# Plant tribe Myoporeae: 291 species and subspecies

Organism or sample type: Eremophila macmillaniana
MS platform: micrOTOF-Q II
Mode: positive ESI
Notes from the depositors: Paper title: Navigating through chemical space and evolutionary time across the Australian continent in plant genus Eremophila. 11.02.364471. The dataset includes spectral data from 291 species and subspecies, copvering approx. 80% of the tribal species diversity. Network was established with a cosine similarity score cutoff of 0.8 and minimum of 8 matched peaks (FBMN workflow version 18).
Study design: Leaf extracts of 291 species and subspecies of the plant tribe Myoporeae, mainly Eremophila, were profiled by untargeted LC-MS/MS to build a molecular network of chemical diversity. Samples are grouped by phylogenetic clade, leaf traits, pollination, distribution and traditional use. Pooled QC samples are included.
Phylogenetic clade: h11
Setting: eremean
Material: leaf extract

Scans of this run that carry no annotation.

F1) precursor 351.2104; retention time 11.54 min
(95.0850; 6)  (109.1034; 6)  (139.0737; 7)  (147.1136; 6)  (149.0957; 10)  (163.1476; 6)  (201.1628; 6)  (219.1752; 22)  (229.1591; 14)  (245.1880; 16)  (247.1685; 100)  (248.1715; 12)  (263.2022; 19)  (273.1817; 8)  (275.1669; 8)  (287.1982; 15)  (289.2177; 7)  (291.1878; 6)  (305.2117; 27)  (306.2164; 7)  (315.1958; 12)  (333.2062; 16)

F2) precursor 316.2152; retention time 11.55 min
(95.0837; 4)  (105.0677; 6)  (107.0850; 8)  (119.0849; 4)  (131.0820; 5)  (145.0884; 19)  (146.0958; 100)  (147.1006; 13)  (159.1186; 5)  (172.1107; 5)  (173.1225; 5)  (174.1279; 6)  (187.1380; 4)  (188.1535; 4)  (202.1588; 7)  (216.1718; 6)  (228.1716; 5)  (231.1577; 14)  (271.2019; 6)  (273.2162; 5)  (298.2240; 5)  (299.2167; 6)

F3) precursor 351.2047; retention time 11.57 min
(81.0677; 6)  (85.0269; 7)  (107.0843; 6)  (121.1026; 7)  (149.0982; 8)  (163.0756; 7)  (191.1780; 7)  (201.1631; 8)  (219.1747; 13)  (220.1719; 6)  (229.1593; 19)  (245.1889; 19)  (247.1685; 100)  (248.1749; 18)  (263.2017; 17)  (264.2016; 6)  (287.1995; 21)  (291.1923; 10)  (305.2124; 36)  (306.2150; 8)  (315.1966; 15)  (333.2047; 15)

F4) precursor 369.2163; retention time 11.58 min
(85.0264; 9)  (109.1036; 9)  (121.0973; 8)  (177.1622; 20)  (201.1624; 11)  (205.1590; 9)  (219.1757; 22)  (229.1569; 20)  (237.1800; 12)  (245.1875; 16)  (247.1694; 100)  (248.1709; 15)  (263.1971; 18)  (265.1778; 22)  (275.1659; 10)  (287.2004; 16)  (291.1930; 10)  (305.2097; 69)  (306.2168; 9)  (315.1978; 16)  (333.2075; 33)  (334.2086; 14)

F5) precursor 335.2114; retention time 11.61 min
(69.0685; 9)  (93.0725; 10)  (119.0860; 10)  (135.0843; 13)  (147.0810; 35)  (147.1151; 11)  (149.0941; 14)  (159.1140; 10)  (165.0910; 100)  (166.0941; 14)  (175.1102; 12)  (189.1245; 11)  (201.1391; 10)  (231.1695; 11)  (259.1690; 13)  (289.2172; 28)  (290.2124; 11)  (297.1858; 17)  (299.2009; 17)  (301.2270; 10)  (315.1951; 14)  (317.2072; 35)

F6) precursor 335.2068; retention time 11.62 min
(81.0716; 7)  (93.0674; 6)  (107.0863; 6)  (121.1017; 8)  (123.1140; 7)  (133.1008; 6)  (135.0817; 6)  (135.1173; 6)  (137.0963; 8)  (147.0794; 42)  (149.0952; 13)  (165.0906; 100)  (166.0936; 16)  (185.1307; 6)  (187.1464; 8)  (259.1645; 7)  (271.2062; 10)  (275.1905; 9)  (289.2159; 18)  (297.1803; 8)  (299.2120; 10)  (317.2128; 19)

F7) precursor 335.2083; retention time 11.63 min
(69.0697; 7)  (95.0490; 7)  (95.0840; 6)  (107.0858; 4)  (109.1037; 6)  (119.0864; 7)  (123.1169; 4)  (135.1118; 5)  (145.0997; 5)  (147.0803; 34)  (149.0963; 8)  (165.0914; 100)  (166.0935; 11)  (173.1306; 5)  (175.1126; 5)  (213.1636; 6)  (229.1843; 4)  (231.1691; 6)  (271.2061; 8)  (289.2141; 22)  (299.1997; 4)  (317.2125; 15)

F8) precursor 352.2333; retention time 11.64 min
(85.0289; 11)  (95.0843; 7)  (119.0853; 9)  (149.0970; 8)  (201.1642; 11)  (219.1754; 21)  (227.1733; 7)  (229.1562; 14)  (245.1879; 18)  (247.1685; 100)  (248.1744; 15)  (249.1870; 7)  (263.1987; 24)  (271.2059; 12)  (287.1985; 13)  (289.2186; 14)  (291.1993; 10)  (299.1979; 8)  (305.2070; 34)  (315.1940; 16)  (317.2134; 18)  (333.2054; 13)

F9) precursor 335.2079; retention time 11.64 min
(81.0677; 5)  (95.0477; 13)  (107.0845; 5)  (109.1005; 5)  (119.0843; 6)  (123.0794; 5)  (133.1008; 5)  (145.1006; 5)  (147.0801; 26)  (149.0927; 6)  (159.1170; 7)  (165.0911; 100)  (166.0941; 7)  (173.1307; 6)  (177.1272; 4)  (213.1618; 11)  (229.1947; 7)  (231.1773; 10)  (271.2050; 20)  (289.2182; 17)  (299.2028; 5)  (317.2129; 21)

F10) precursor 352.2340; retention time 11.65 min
(95.0481; 18)  (95.0817; 16)  (213.1640; 16)  (219.1712; 19)  (229.1596; 17)  (229.1877; 15)  (231.1750; 26)  (245.1909; 20)  (247.1686; 100)  (248.1732; 25)  (263.2000; 24)  (271.2059; 57)  (272.2078; 14)  (275.1971; 14)  (287.1952; 17)  (289.2153; 69)  (290.2163; 21)  (299.1988; 15)  (305.2122; 37)  (317.2107; 66)  (318.2127; 15)  (333.2030; 15)

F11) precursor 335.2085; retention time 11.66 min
(95.0489; 53)  (95.0846; 15)  (107.0851; 14)  (109.1009; 13)  (119.0851; 15)  (145.1010; 13)  (147.0802; 33)  (159.1152; 14)  (165.0902; 100)  (166.0946; 12)  (177.1269; 23)  (187.1486; 13)  (213.1624; 37)  (229.1930; 25)  (231.1740; 37)  (247.2035; 14)  (253.1937; 13)  (271.2049; 77)  (272.2090; 12)  (289.2154; 41)  (317.2093; 53)  (318.2152; 13)

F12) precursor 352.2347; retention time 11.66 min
(95.0498; 26)  (177.1251; 17)  (203.1785; 14)  (213.1640; 33)  (229.1631; 12)  (229.1909; 22)  (231.1738; 33)  (245.1860; 18)  (247.1706; 65)  (248.1722; 12)  (253.1964; 12)  (263.1991; 15)  (271.2055; 100)  (272.2064; 19)  (275.2002; 14)  (289.2157; 94)  (290.2204; 20)  (299.2025; 20)  (305.2086; 21)  (317.2112; 91)  (318.2145; 28)  (333.2050; 14)
